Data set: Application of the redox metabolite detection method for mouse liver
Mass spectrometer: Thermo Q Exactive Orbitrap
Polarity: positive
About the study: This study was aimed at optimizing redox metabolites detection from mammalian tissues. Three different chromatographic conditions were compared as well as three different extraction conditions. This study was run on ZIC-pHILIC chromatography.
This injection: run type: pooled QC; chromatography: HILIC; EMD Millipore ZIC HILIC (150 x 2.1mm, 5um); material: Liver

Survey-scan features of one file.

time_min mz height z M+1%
18.42 174.001 6.8e4 - -
18.42 250.994 2.9e4 - -
18.42 157.086 2.5e4 - -
18.42 114.055 2.4e4 - -
18.44 126.055 9.4e4 - -
18.44 221.017 3.8e4 - -
18.44 375.902 3.2e4 - -
18.47 115.075 2.6e4 - -
18.49 334.873 3.5e4 - -
18.49 217.107 2.8e4 - -
18.49 452.880 2.7e4 - -
18.49 100.039 2.3e4 - -
18.52 374.903 1.3e5 - -
18.52 708.800 3.3e4 - -
18.52 150.027 2.7e4 - -
18.52 280.162 2.4e4 - -
18.52 137.071 2.3e4 - -
18.57 580.322 3.4e4 - -
18.57 225.196 2.9e4 - -
18.59 457.158 3.6e4 - -
18.62 139.018 1.2e5 - -
18.62 273.960 9.2e4 - -
18.62 708.943 3.1e4 - -
18.62 117.139 3.0e4 - -
18.62 87.092 2.5e4 - -
18.62 164.128 2.4e4 - -
18.64 159.065 2.4e4 - -
18.67 145.050 2.3e4 - -
18.69 238.180 2.8e4 - -
18.69 117.102 2.4e4 - -
18.72 126.055 8.2e4 - -
18.74 260.912 2.4e4 - -
18.82 284.196 1.3e5 - -
18.82 139.050 4.7e4 - -
18.82 165.087 4.4e4 - -
18.82 89.107 2.8e4 - -
18.82 88.112 2.5e4 - -
18.84 88.076 1.7e5 - -
18.84 340.267 5.2e4 - -
18.84 261.121 3.7e4 - -
